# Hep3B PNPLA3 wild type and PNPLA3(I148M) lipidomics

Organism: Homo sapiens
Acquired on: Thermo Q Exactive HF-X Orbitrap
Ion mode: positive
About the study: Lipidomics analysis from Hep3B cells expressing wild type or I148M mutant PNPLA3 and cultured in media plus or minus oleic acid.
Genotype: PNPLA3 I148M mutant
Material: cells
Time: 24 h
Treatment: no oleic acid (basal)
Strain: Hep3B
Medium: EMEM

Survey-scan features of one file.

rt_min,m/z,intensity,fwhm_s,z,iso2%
0.87,217.1045,1.3e7,8,1,1
0.95,273.1670,1.6e7,6,1,1
0.97,299.1099,9.4e6,6,1,2
1.12,432.2376,4.1e7,10,1,5
1.14,415.2110,7.6e7,9,1,4
1.14,459.2484,2.0e7,9,1,6
1.14,437.1929,1.0e7,10,1,6
1.14,453.1669,9.8e6,9,1,7
1.15,460.2687,8.0e7,9,1,5
1.30,244.2058,1.6e7,4,1,2
1.41,393.3288,2.4e7,5,2,-
1.41,304.2996,8.6e6,11,1,2
1.49,365.1356,9.8e6,10,1,3
1.87,494.3238,1.1e7,11,1,5
2.02,282.2790,8.9e6,8,1,2
2.02,300.2895,8.4e6,8,1,2
2.58,496.3393,2.4e8,10,1,5
2.60,518.3215,1.5e7,8,1,5
2.63,454.2924,2.7e7,6,1,4
2.70,464.3578,1.3e7,13,1,5
2.72,529.3989,1.6e8,11,1,5
2.72,522.3553,5.7e7,11,1,5
2.72,528.3928,1.0e7,11,-,-
2.72,551.3807,1.0e7,10,1,7
2.76,487.3520,1.5e7,7,1,5
2.78,480.3082,1.6e7,9,1,5
3.99,524.3709,2.0e8,12,1,5
4.00,546.3527,1.5e7,8,1,6
4.05,482.3240,3.5e7,8,1,5
5.64,436.3414,8.8e6,16,-,-
5.77,391.2838,9.0e7,12,1,4
5.77,413.2657,5.8e7,13,1,4
5.77,803.5425,4.1e7,13,1,16
5.77,429.2398,2.4e7,13,1,7
5.77,454.2923,1.6e7,13,1,5
5.77,798.5871,8.7e6,11,1,17
6.20,701.6189,2.2e7,32,1,21
6.23,681.6503,1.1e7,20,1,11
6.53,745.6564,8.4e6,41,1,-
6.58,681.6503,1.1e7,74,-,-
7.14,701.6189,2.9e7,74,1,-
8.54,752.5222,3.0e7,13,1,-
8.70,778.5378,5.5e7,18,1,-
8.81,736.4907,2.2e7,7,1,11
8.93,838.5587,2.5e7,11,1,16
8.93,385.2733,1.1e7,12,1,4
8.95,675.5433,8.5e7,11,1,10
8.95,339.2891,1.3e7,11,1,3
9.17,700.4883,2.4e7,13,1,-
9.21,678.5064,3.3e8,14,1,10
9.22,701.5587,1.8e8,10,1,11
9.22,723.5407,1.5e7,10,1,10
9.25,736.4905,2.5e7,7,1,12
9.30,804.5530,6.3e7,16,1,16
9.30,854.5686,9.5e6,11,1,18
9.31,766.5373,1.1e7,12,1,-
9.37,704.5219,4.8e8,20,1,11
9.37,726.5038,3.5e7,17,1,-
9.41,900.5591,1.5e7,6,1,19
9.43,762.5061,7.0e7,7,1,14
9.43,623.5026,1.1e7,5,1,10
9.43,792.5533,1.0e7,13,1,-
9.49,754.5374,1.1e8,13,1,12
9.50,926.5744,8.5e6,9,1,17
9.56,752.5196,2.6e7,18,-,-
9.61,808.5118,3.8e7,9,1,14
9.62,712.4909,1.7e7,7,1,13
9.67,730.5378,4.4e8,26,1,12
9.67,780.5534,1.9e8,17,1,13
9.67,688.4910,3.0e7,7,1,12
9.67,830.5691,1.3e7,15,1,-
9.67,753.5229,1.2e7,17,-,-
9.67,802.5352,1.2e7,11,1,-
9.67,575.5031,8.7e6,9,1,10
9.68,834.5274,2.1e7,11,1,22
9.73,728.5224,1.0e7,17,1,-
9.77,599.5030,7.9e7,5,1,11
9.77,876.5592,7.6e7,6,1,16
9.77,859.5326,2.8e7,5,1,14
9.79,689.5589,1.5e8,11,1,11
9.79,738.5062,1.0e8,8,1,12
9.85,902.5749,1.2e8,10,1,17
9.85,625.5188,8.7e7,10,1,12
9.85,885.5482,3.7e7,10,1,17
9.85,856.5847,9.5e6,18,1,22
9.89,756.5534,2.0e8,17,1,12
9.95,792.5534,1.1e7,13,1,17
9.97,784.5118,3.0e7,8,1,13
9.97,734.4963,2.8e7,21,1,12
9.97,778.5353,1.1e7,13,1,-
9.97,549.4874,9.1e6,19,1,10
10.03,692.5222,9.4e7,11,1,11
10.03,714.5059,3.2e7,7,1,13
10.06,810.5274,2.2e7,9,1,16
10.06,818.5689,1.0e7,11,1,-
10.10,802.5351,3.2e7,13,1,-
10.13,780.5534,9.6e8,13,1,-
10.13,1560.0999,9.7e6,8,1,45
10.14,760.5126,1.5e7,10,1,14
10.17,1024.6775,2.3e7,7,1,20
10.19,828.5508,1.1e7,14,-,-
10.20,776.5214,1.1e7,8,1,-
10.22,718.5378,1.4e8,26,1,12
10.23,806.5688,3.1e8,14,1,15
10.28,738.5064,2.4e8,7,1,13
10.28,597.4875,1.3e7,7,1,11
10.32,768.5538,2.7e7,13,1,-
10.37,764.5221,3.0e8,10,1,12
10.37,878.5746,1.3e7,5,1,15
10.37,601.5187,1.3e7,6,1,13
10.37,313.2734,8.6e6,13,-,-
10.38,623.5028,1.3e7,10,1,-
10.43,904.5896,1.3e7,10,-,-
10.44,902.5746,1.6e7,6,1,-
10.44,625.5188,1.2e7,7,1,-
10.44,667.6132,8.9e6,15,1,13
10.47,339.2892,4.9e7,15,1,3
10.47,685.6239,4.1e7,15,1,13
10.47,792.5748,3.6e7,13,1,101
10.47,775.5478,1.4e7,14,1,9
10.47,702.5068,9.0e6,9,-,-
10.49,746.5598,1.3e7,22,1,-
10.49,665.6554,1.1e7,12,1,12
10.49,627.5342,1.0e7,10,1,12
10.53,744.5535,9.8e7,23,1,-
10.57,752.5216,2.7e7,8,1,-
10.57,786.5278,1.6e7,9,1,17
10.57,741.5260,9.3e6,18,-,-
10.62,725.5565,3.5e7,12,1,-
10.63,703.5746,1.3e9,11,1,-
10.63,706.5831,2.3e7,10,1,-
10.63,1406.1423,1.5e7,8,1,41
10.66,703.6473,9.2e6,11,1,-
10.67,705.5808,1.4e8,11,-,-
10.67,570.5470,5.0e7,6,1,8
10.67,759.5878,3.1e7,6,1,14
10.67,685.6241,2.1e7,11,-,-
10.67,810.5284,9.9e6,10,-,-
10.69,1509.1365,9.3e6,5,1,49
10.69,812.5431,8.8e6,9,1,-
10.69,518.4931,8.5e6,5,1,-
10.71,770.5691,3.7e7,11,1,15
10.72,806.5691,9.3e8,7,1,15
10.72,686.6277,1.2e7,11,1,-
10.73,828.5509,3.2e7,6,1,18
10.73,1612.1316,1.0e7,6,1,66
10.76,1512.0994,3.0e7,6,1,47
10.79,832.5845,1.8e8,11,1,16
10.79,738.6464,9.4e7,10,1,10
10.79,1412.0681,5.6e7,8,1,46
10.79,1539.1195,1.0e7,10,1,-
10.81,728.5196,8.6e7,9,1,-
10.81,706.5955,8.4e6,10,1,-
10.82,369.3512,1.8e7,9,1,-
10.84,706.5378,1.6e9,11,1,11
10.85,1538.1149,1.1e7,10,-,-
10.88,1438.0837,4.5e7,7,1,41
10.88,754.5353,4.4e7,6,1,-
10.90,1470.0519,1.3e7,7,1,48
10.91,764.5216,5.6e8,5,1,13
10.91,623.5028,2.1e7,5,1,12
10.91,1528.0362,1.3e7,6,1,52
10.93,1496.0682,4.6e7,6,1,50
10.93,729.5897,3.6e7,8,1,12
10.93,700.5726,2.0e7,6,1,-
10.93,1554.0537,9.1e6,6,1,43
10.97,1522.0838,3.3e7,9,-,-
10.98,732.5532,2.9e9,21,1,12
10.98,1464.0992,9.7e7,10,1,45
11.01,790.5374,2.9e8,10,1,14
11.01,1523.0876,3.4e7,9,1,20
11.01,649.5190,8.4e6,10,1,-
11.03,1491.1189,3.4e7,15,1,18
11.06,928.5910,1.1e7,7,1,29
11.07,1490.1150,3.8e7,13,-,-
11.10,782.5688,1.1e9,12,1,-
11.10,1514.1151,4.1e7,11,1,62
11.11,1540.1308,2.5e7,14,1,50
11.11,1564.1310,1.1e7,10,1,76
11.14,577.5190,1.4e7,7,1,-
11.14,854.5749,1.0e7,8,1,-
11.17,1422.0517,1.0e7,7,1,51
11.19,690.5065,1.6e8,8,1,9
11.19,603.5341,2.1e7,10,1,-
11.19,880.5898,1.9e7,10,1,-
11.20,808.5844,4.4e8,13,-,-
11.20,549.4870,1.5e7,7,1,-
11.20,1448.0687,9.9e6,10,1,51
11.22,863.5622,8.7e6,10,1,-
11.24,809.5878,2.3e8,13,1,6
11.26,836.5430,1.4e8,8,1,15
11.26,575.5029,1.6e7,10,1,-
11.26,1472.0682,1.3e7,11,1,84
11.27,716.5222,1.9e8,10,1,12
11.27,705.5901,5.3e7,10,1,-
11.29,1456.0373,1.5e7,7,1,34
11.30,740.5220,6.1e8,7,1,12
11.30,599.5030,3.5e7,7,1,15
11.30,1480.0372,1.9e7,5,1,62
11.32,1498.0842,2.2e7,9,1,51
11.33,1506.0524,2.0e7,6,1,50
11.36,762.5275,3.7e7,27,1,-
11.37,758.5690,1.3e9,21,1,12
11.37,767.5405,3.0e8,11,1,-
11.37,1517.1355,1.8e7,14,1,-
11.39,627.5341,1.8e8,7,1,12
11.39,887.5635,7.4e7,7,1,16
11.40,904.5901,2.2e8,7,1,16
11.42,766.5372,6.1e8,11,-,-
11.42,1653.0953,2.3e7,6,1,51
11.42,1524.0993,2.0e7,13,1,51
11.42,769.5463,1.6e7,11,1,-
11.43,625.5186,2.7e7,11,1,-
11.43,1532.0681,1.8e7,9,1,54
11.45,577.5186,3.1e7,11,1,9
11.49,1543.1504,1.1e7,11,1,17
11.49,1550.1145,8.7e6,10,1,48
11.50,784.5843,5.8e8,17,1,14
11.50,792.5521,6.0e7,9,1,16
11.55,716.5220,1.8e8,8,1,12
11.55,575.5028,1.3e7,8,1,-
11.56,663.4531,1.6e7,15,1,13
11.56,780.5508,1.5e7,21,1,-
11.58,717.5877,1.8e7,12,1,11
11.58,806.5669,1.5e7,58,1,-
11.61,770.5693,1.1e7,12,1,-
11.64,742.5376,3.0e8,10,1,12
11.64,812.5430,1.2e8,9,1,14
11.64,601.5186,1.7e7,10,1,-
11.65,820.5847,9.0e6,10,1,-
11.68,748.5273,1.5e7,7,1,14
11.70,796.5843,1.6e7,14,1,16
11.71,720.5534,2.2e8,10,1,11
11.71,838.5585,4.7e7,9,1,16
11.77,753.6129,8.3e8,12,1,11
11.77,752.6067,5.3e7,12,-,-
11.77,778.5376,1.7e7,7,1,-
11.78,835.6035,2.2e7,17,-,-
11.78,754.5365,1.5e7,11,1,-
11.78,775.5944,1.4e7,27,1,12
11.83,834.6000,4.2e7,17,-,-
11.84,788.5432,2.3e7,11,1,-
11.84,787.5940,1.7e7,14,-,-
11.86,746.5692,5.8e8,19,1,12
11.86,808.5844,1.2e8,16,1,-
11.90,749.5785,1.4e7,17,1,-
11.91,711.5660,1.8e7,7,1,10
11.94,810.5997,2.0e8,21,1,14
11.96,772.5846,2.1e8,24,1,13
11.97,742.5378,9.0e7,10,1,12
11.97,792.5529,3.3e7,13,-,-
12.00,766.5379,2.2e8,9,1,-
12.00,704.5220,2.9e7,10,1,-
12.00,625.5187,1.0e7,8,1,-
12.01,906.6059,2.5e7,6,1,15
12.01,889.5794,8.8e6,7,1,14
12.03,629.5500,1.9e7,7,1,11
12.06,793.5565,1.7e7,13,-,-
12.07,768.5522,1.5e8,11,1,13
12.07,822.6002,1.8e7,16,1,16
12.09,730.5378,6.3e7,10,1,-
12.09,796.5844,3.2e7,15,1,-
12.10,724.5274,9.3e6,8,1,11
12.16,520.5086,7.0e7,7,1,8
12.16,538.5191,5.8e7,7,1,8
12.16,780.5527,3.0e7,10,1,-
12.17,754.5376,7.9e7,8,1,-
12.17,560.5009,2.1e7,8,1,8
12.19,750.5432,1.3e7,10,1,8
12.26,814.5587,5.5e7,10,1,13
12.28,838.5585,1.2e7,10,1,23
12.37,798.6000,4.4e7,15,1,16
12.38,701.6185,1.3e7,32,-,-
12.39,794.6056,1.3e7,9,1,-
12.42,860.6156,4.1e7,6,1,-
12.44,731.6059,1.3e8,6,1,12
12.46,834.6000,1.3e8,6,1,-
12.46,836.6146,1.1e8,7,1,14
12.46,756.5518,2.1e7,10,1,-
12.47,742.5376,1.8e7,8,1,-
12.47,795.5701,9.4e6,20,-,-
12.48,734.5689,1.5e9,8,1,12
12.48,1468.1299,2.2e7,6,1,55
12.51,1494.1459,5.7e7,9,1,50
12.53,862.6294,1.1e7,16,1,-
12.54,629.5498,9.1e6,6,1,-
12.54,906.6058,8.9e6,7,1,-
12.58,760.5844,3.4e9,18,1,13
12.58,1520.1619,1.1e8,12,1,47
12.58,818.5687,1.7e7,7,1,-
12.58,766.7587,1.4e7,3,-,-
12.58,754.4842,1.4e7,3,-,-
12.63,760.6478,1.6e7,17,1,-
12.64,792.5527,1.6e8,8,1,16
12.64,1552.1303,2.1e7,7,1,52
12.67,1547.1811,4.2e7,15,1,17
12.70,692.5221,8.3e6,10,1,-
12.71,1546.1772,4.0e7,16,-,-
12.73,786.5999,1.0e9,21,1,13
12.73,840.5743,8.9e6,11,1,-
12.74,1573.1966,9.1e6,15,1,23
12.76,808.5818,9.7e6,19,-,-
12.77,1478.1147,1.8e7,10,1,49
12.77,820.5845,1.3e7,10,1,21
12.77,757.6211,1.2e7,14,1,14
12.79,1572.1927,8.6e6,17,-,-
12.80,1504.1305,2.4e7,13,1,48
12.82,718.5375,3.3e8,10,1,12
12.82,577.5185,2.9e7,9,1,9
12.84,983.8739,2.9e7,7,1,-
12.84,1462.0833,1.5e7,9,1,44
12.84,838.6222,8.7e6,23,-,-
12.86,1530.1434,1.4e7,16,1,-
12.86,747.5636,1.3e7,11,-,-
12.87,603.5340,3.1e7,10,1,-
12.87,1488.0982,1.6e7,9,1,49
12.89,744.5533,4.8e8,10,1,12
12.92,836.6155,5.0e7,25,1,-
12.93,810.5998,2.6e8,15,1,-
12.96,1512.0996,1.5e7,7,1,46
12.97,1554.1466,1.1e7,15,1,44
13.02,1528.1305,1.5e7,10,1,-
13.03,768.5531,1.3e9,9,1,13
13.03,1536.0993,8.5e7,7,1,48
13.03,627.5340,6.3e7,9,1,11
13.09,790.5616,3.9e7,16,1,-
13.09,605.5498,9.1e6,14,1,12
13.12,794.5681,9.9e7,8,1,16
13.16,812.6148,1.2e8,29,1,13
13.16,748.5847,7.0e7,17,1,12
13.26,744.5533,2.1e8,8,1,13
13.28,603.5340,1.3e7,8,1,-
13.34,808.5819,2.3e7,25,1,-
13.34,758.2213,1.0e7,13,1,52
13.35,631.5652,1.6e7,7,1,12
13.37,908.6211,1.7e7,6,1,17
13.42,776.5584,1.4e7,8,1,16
13.42,756.5526,1.0e7,10,1,-
13.49,563.4639,1.2e7,6,1,8
13.49,783.5707,9.8e6,31,-,-
13.59,589.4796,1.8e7,10,1,-
13.59,584.5243,1.2e7,8,1,11
13.59,820.5833,9.4e6,8,1,-
13.59,634.5398,9.2e6,6,1,12
13.59,639.4952,8.2e6,7,1,10
13.61,774.6001,1.7e8,27,1,14
13.61,660.5556,1.3e7,8,1,11
13.61,718.5735,1.3e7,19,1,-
13.61,665.5108,8.7e6,9,1,12
13.62,610.5399,1.2e7,8,1,12
13.64,800.6156,9.0e7,19,1,14
13.64,758.5689,2.8e7,11,1,-
13.64,615.4954,1.3e7,9,1,-
13.65,794.5686,3.2e7,8,1,-
13.68,770.5690,1.3e8,8,1,14
13.70,732.5531,3.9e7,13,1,-
13.70,744.5897,1.4e7,20,1,-
13.71,838.6310,4.1e7,20,1,16
13.71,796.5826,2.2e7,20,1,-
13.71,834.5974,8.9e6,18,1,-
13.78,822.5973,9.0e6,17,1,-
13.84,752.5583,1.6e7,7,1,11
13.86,782.5681,2.1e7,9,1,-
13.90,566.5502,1.2e7,6,1,9
13.90,588.5321,1.0e7,6,1,7
13.92,548.5397,1.4e7,6,1,-
13.92,615.4955,1.0e7,6,1,10
14.00,720.5892,1.1e7,26,1,-
14.01,746.6049,3.3e7,27,1,-
14.12,796.5843,5.4e7,6,1,13
14.18,770.5689,8.6e7,7,1,-
14.25,785.6524,4.3e7,13,1,15
14.33,759.6368,4.7e7,22,1,13
14.33,822.5991,3.2e7,7,1,16
14.33,864.6467,9.7e6,62,1,-
14.34,784.5831,1.3e7,25,-,-
14.36,720.5531,1.4e7,7,1,13
14.36,836.6133,1.2e7,30,1,-
14.39,814.6310,2.6e8,19,1,15
14.39,762.5999,2.5e8,17,1,12
14.40,772.5843,8.7e7,11,1,-
14.40,788.6521,8.9e6,9,-,-
14.42,811.6677,1.0e8,14,1,17
14.48,788.6156,6.3e8,28,1,14
14.48,746.5688,3.1e8,9,1,13
14.48,605.5496,2.1e7,8,1,10
14.48,768.5510,9.2e6,11,1,-
14.48,1534.1771,8.5e6,11,1,54
14.49,1492.1297,9.2e6,6,1,44
14.52,791.6246,1.9e7,27,1,-
14.54,822.5992,2.7e7,8,1,17
14.57,810.5976,3.4e7,33,1,-
14.57,832.2397,1.7e7,11,1,62
14.57,1150.7815,9.6e6,6,1,24
14.70,785.6527,5.5e7,15,1,14
14.70,796.5841,2.8e7,8,1,-
14.77,840.6463,1.1e7,32,-,-
14.94,1134.7867,1.4e7,6,1,27
15.05,772.5845,3.6e7,8,1,-
15.06,799.6681,3.9e7,16,1,16
